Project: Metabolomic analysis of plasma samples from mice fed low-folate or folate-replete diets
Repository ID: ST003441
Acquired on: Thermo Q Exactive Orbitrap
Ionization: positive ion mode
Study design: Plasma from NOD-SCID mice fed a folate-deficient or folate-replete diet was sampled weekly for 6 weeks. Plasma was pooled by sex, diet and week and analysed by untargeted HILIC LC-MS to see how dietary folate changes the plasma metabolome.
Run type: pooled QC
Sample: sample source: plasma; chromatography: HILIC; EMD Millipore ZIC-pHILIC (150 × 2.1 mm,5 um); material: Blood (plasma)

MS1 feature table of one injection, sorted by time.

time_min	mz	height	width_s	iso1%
0.34	178.109	1.7e5	18	-
0.34	192.124	1.0e5	16	-
0.36	151.098	6.0e5	11	-
0.36	153.114	3.8e5	10	-
0.36	111.092	3.4e5	10	-
0.36	128.082	2.9e5	12	-
0.36	172.072	2.4e5	10	-
0.36	138.103	1.8e5	11	-
0.38	103.087	5.6e5	9	-
0.44	87.092	3.3e5	6	-
0.44	128.118	2.9e5	12	-
0.60	145.986	1.7e5	96	-
0.64	95.060	9.3e5	30	-
0.64	151.098	3.2e5	5	-
0.66	111.092	2.1e5	5	-
0.66	87.092	2.0e5	5	-
0.71	238.199	1.2e5	66	-
0.77	95.060	9.6e5	24	-
0.81	119.082	8.3e4	29	-
0.85	103.087	4.4e5	16	-
0.85	151.098	4.2e5	5	-
0.85	153.113	2.9e5	4	-
0.91	212.013	1.2e5	33	-
0.97	212.178	1.2e5	13	-
1.03	111.092	2.4e5	6	-
1.03	87.092	2.0e5	6	-
1.03	128.118	1.9e5	7	-
1.03	130.098	8.3e4	7	-
1.05	151.098	4.2e5	5	-
1.05	153.113	3.3e5	7	-
1.05	172.072	2.1e5	5	-
1.05	138.103	1.6e5	6	-
1.05	178.109	1.4e5	7	-
1.05	99.092	8.1e4	7	-
1.09	103.955	2.1e5	94	-
1.13	233.915	3.3e5	89	-
1.23	212.081	1.1e5	21	-
1.27	103.087	5.2e5	6	-
1.27	151.098	4.0e5	11	-
1.27	110.071	3.8e5	11	-
